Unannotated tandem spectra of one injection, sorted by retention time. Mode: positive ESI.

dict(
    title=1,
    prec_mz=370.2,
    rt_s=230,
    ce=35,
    mz_array=[191.1,208.0,352.1],
    intensity_array=[18,100,5]
)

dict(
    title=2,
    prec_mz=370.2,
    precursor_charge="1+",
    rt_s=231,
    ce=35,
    mz_array=[191.1,208.0,352.0],
    intensity_array=[19,100,5]
)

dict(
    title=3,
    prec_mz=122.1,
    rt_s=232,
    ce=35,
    mz_array=[105.1],
    intensity_array=[100]
)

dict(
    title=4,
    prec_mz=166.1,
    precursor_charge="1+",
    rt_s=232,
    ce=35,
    mz_array=[120.0,149.0],
    intensity_array=[100,5]
)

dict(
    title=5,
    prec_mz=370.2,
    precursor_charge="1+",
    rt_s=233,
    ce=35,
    mz_array=[191.0,208.0,352.0],
    intensity_array=[20,100,6]
)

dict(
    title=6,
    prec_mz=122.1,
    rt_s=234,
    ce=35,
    mz_array=[105.0],
    intensity_array=[100]
)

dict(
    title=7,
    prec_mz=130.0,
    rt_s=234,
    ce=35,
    mz_array=[84.0],
    intensity_array=[100]
)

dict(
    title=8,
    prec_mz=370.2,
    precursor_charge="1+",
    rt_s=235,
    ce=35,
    mz_array=[191.0,208.0,352.1],
    intensity_array=[18,100,5]
)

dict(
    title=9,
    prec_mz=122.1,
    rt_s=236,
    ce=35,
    mz_array=[105.0],
    intensity_array=[100]
)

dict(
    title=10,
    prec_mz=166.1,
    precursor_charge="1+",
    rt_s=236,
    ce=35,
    mz_array=[120.1,149.0],
    intensity_array=[100,6]
)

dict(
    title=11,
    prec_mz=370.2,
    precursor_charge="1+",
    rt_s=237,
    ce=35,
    mz_array=[191.1,208.1,352.1],
    intensity_array=[18,100,5]
)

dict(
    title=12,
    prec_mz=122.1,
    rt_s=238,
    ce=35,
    mz_array=[105.1],
    intensity_array=[100]
)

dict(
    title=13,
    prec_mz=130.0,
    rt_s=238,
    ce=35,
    mz_array=[83.9],
    intensity_array=[100]
)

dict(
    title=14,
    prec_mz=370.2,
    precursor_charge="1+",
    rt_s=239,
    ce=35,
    mz_array=[191.1,208.0,352.1],
    intensity_array=[19,100,5]
)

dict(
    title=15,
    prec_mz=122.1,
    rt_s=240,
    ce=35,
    mz_array=[105.0],
    intensity_array=[100]
)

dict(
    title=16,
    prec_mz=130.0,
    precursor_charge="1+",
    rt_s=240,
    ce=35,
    mz_array=[84.0],
    intensity_array=[100]
)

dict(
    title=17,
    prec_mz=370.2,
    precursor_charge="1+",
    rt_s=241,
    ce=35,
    mz_array=[191.0,208.0,352.1],
    intensity_array=[18,100,5]
)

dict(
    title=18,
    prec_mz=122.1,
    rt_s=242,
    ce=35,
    mz_array=[105.0],
    intensity_array=[100]
)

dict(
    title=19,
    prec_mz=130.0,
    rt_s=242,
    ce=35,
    mz_array=[83.9],
    intensity_array=[100]
)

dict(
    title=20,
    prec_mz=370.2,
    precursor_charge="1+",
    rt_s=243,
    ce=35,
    mz_array=[191.0,208.1,352.1],
    intensity_array=[19,100,6]
)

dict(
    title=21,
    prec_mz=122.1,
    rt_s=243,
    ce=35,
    mz_array=[105.0],
    intensity_array=[100]
)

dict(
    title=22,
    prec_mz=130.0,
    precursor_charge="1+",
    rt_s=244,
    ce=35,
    mz_array=[84.0],
    intensity_array=[100]
)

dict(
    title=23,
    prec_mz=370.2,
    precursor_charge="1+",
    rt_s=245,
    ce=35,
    mz_array=[191.0,208.0,352.1],
    intensity_array=[19,100,6]
)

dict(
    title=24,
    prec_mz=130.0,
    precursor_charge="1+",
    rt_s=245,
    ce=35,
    mz_array=[84.0],
    intensity_array=[100]
)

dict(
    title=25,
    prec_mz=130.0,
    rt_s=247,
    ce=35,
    mz_array=[84.0],
    intensity_array=[100]
)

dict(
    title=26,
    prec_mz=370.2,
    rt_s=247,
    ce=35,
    mz_array=[191.0,208.0,352.1],
    intensity_array=[19,100,7]
)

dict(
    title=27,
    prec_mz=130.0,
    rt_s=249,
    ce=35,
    mz_array=[84.0],
    intensity_array=[100]
)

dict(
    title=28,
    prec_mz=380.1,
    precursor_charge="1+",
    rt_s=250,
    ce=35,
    mz_array=[234.0,235.0,251.0,252.1,306.2,312.0,313.0],
    intensity_array=[18,34,52,100,11,4,13]
)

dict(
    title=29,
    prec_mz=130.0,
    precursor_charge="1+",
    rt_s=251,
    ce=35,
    mz_array=[84.0],
    intensity_array=[100]
)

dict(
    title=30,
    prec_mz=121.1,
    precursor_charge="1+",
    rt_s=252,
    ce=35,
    mz_array=[105.0],
    intensity_array=[100]
)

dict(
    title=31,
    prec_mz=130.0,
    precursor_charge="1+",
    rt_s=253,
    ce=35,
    mz_array=[84.0],
    intensity_array=[100]
)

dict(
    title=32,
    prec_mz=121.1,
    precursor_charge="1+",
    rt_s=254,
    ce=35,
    mz_array=[105.0],
    intensity_array=[100]
)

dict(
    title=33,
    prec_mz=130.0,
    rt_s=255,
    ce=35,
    mz_array=[84.0],
    intensity_array=[100]
)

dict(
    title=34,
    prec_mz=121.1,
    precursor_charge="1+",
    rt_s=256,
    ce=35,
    mz_array=[104.1,105.0],
    intensity_array=[6,100]
)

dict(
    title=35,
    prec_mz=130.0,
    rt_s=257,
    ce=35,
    mz_array=[84.0],
    intensity_array=[100]
)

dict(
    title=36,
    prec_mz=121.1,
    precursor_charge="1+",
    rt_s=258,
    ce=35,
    mz_array=[94.1,104.1,105.1],
    intensity_array=[4,10,100]
)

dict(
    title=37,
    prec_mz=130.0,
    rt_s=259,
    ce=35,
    mz_array=[84.0],
    intensity_array=[100]
)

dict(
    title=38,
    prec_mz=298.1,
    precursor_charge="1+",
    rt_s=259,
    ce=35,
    mz_array=[152.0,166.0,280.1],
    intensity_array=[53,100,5]
)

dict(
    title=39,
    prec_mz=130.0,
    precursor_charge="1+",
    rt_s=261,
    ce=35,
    mz_array=[84.0],
    intensity_array=[100]
)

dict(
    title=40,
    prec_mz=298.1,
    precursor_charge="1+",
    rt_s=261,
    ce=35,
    mz_array=[152.1,166.1,280.2],
    intensity_array=[31,100,5]
)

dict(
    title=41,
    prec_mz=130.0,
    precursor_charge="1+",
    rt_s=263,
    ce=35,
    mz_array=[84.0],
    intensity_array=[100]
)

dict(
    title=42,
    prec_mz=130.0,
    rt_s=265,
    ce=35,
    mz_array=[84.0],
    intensity_array=[100]
)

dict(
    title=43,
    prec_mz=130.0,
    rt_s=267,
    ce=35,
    mz_array=[84.0],
    intensity_array=[100]
)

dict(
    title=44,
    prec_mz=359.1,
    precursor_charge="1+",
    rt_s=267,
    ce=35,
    mz_array=[261.1,341.1],
    intensity_array=[100,8]
)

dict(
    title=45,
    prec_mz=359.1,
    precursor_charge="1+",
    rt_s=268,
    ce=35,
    mz_array=[261.1,341.1],
    intensity_array=[100,8]
)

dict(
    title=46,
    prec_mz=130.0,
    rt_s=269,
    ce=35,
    mz_array=[84.0],
    intensity_array=[100]
)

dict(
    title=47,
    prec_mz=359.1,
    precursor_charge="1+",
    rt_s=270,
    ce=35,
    mz_array=[261.2,341.1],
    intensity_array=[100,8]
)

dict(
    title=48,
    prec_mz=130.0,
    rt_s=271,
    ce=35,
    mz_array=[84.0],
    intensity_array=[100]
)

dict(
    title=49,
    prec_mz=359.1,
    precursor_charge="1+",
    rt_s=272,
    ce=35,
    mz_array=[261.1,341.1],
    intensity_array=[100,7]
)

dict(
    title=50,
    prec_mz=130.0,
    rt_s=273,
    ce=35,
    mz_array=[84.0],
    intensity_array=[100]
)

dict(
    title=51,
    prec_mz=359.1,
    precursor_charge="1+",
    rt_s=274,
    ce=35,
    mz_array=[261.1,341.1],
    intensity_array=[100,8]
)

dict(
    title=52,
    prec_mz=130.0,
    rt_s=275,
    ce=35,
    mz_array=[84.0],
    intensity_array=[100]
)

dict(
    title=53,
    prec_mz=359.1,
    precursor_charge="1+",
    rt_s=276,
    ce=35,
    mz_array=[261.1,341.1],
    intensity_array=[100,7]
)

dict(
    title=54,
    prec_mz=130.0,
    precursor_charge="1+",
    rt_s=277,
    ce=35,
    mz_array=[84.0],
    intensity_array=[100]
)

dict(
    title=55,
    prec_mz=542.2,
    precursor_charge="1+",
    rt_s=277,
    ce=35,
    mz_array=[234.1,251.2,380.1,413.1],
    intensity_array=[16,44,100,26]
)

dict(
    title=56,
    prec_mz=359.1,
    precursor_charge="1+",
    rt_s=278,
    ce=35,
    mz_array=[261.1,341.1],
    intensity_array=[100,8]
)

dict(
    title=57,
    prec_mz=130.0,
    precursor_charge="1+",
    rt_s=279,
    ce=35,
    mz_array=[84.0],
    intensity_array=[100]
)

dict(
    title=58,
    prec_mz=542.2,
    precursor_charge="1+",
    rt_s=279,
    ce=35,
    mz_array=[234.1,251.1,380.1,413.1],
    intensity_array=[15,43,100,28]
)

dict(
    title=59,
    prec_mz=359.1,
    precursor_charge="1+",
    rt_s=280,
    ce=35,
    mz_array=[261.1,341.1],
    intensity_array=[100,8]
)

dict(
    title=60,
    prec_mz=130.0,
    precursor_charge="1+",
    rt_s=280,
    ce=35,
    mz_array=[84.0],
    intensity_array=[100]
)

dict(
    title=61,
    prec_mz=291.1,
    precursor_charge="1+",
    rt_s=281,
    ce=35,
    mz_array=[129.1],
    intensity_array=[100]
)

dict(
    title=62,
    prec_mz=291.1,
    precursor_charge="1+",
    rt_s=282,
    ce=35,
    mz_array=[129.1],
    intensity_array=[100]
)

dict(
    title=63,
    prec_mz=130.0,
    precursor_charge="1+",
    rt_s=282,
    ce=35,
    mz_array=[84.0],
    intensity_array=[100]
)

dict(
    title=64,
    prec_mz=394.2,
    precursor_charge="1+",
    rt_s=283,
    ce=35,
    mz_array=[162.0,179.1,248.1,265.1,319.3],
    intensity_array=[14,21,7,100,8]
)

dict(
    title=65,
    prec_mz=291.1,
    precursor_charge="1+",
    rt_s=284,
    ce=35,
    mz_array=[129.0],
    intensity_array=[100]
)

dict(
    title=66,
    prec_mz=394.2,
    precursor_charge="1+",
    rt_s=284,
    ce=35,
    mz_array=[162.1,179.1,248.0,265.1,319.3],
    intensity_array=[14,22,6,100,7]
)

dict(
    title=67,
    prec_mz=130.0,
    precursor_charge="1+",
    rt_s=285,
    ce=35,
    mz_array=[83.9],
    intensity_array=[100]
)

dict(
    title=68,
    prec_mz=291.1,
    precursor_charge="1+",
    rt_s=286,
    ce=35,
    mz_array=[129.0],
    intensity_array=[100]
)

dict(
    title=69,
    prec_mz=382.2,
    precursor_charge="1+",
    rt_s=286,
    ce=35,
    mz_array=[220.1,314.0],
    intensity_array=[100,5]
)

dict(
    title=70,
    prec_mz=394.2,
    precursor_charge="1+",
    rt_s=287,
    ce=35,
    mz_array=[162.1,179.1,248.1,265.1,319.2],
    intensity_array=[13,22,6,100,7]
)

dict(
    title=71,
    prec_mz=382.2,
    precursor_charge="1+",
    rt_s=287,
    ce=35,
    mz_array=[220.1],
    intensity_array=[100]
)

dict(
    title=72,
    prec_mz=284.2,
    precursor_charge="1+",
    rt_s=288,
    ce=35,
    mz_array=[248.3,266.2],
    intensity_array=[5,100]
)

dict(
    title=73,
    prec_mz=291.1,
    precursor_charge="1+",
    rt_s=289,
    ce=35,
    mz_array=[129.0,273.0],
    intensity_array=[100,7]
)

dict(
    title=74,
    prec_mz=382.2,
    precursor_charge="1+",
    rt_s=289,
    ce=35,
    mz_array=[220.1],
    intensity_array=[100]
)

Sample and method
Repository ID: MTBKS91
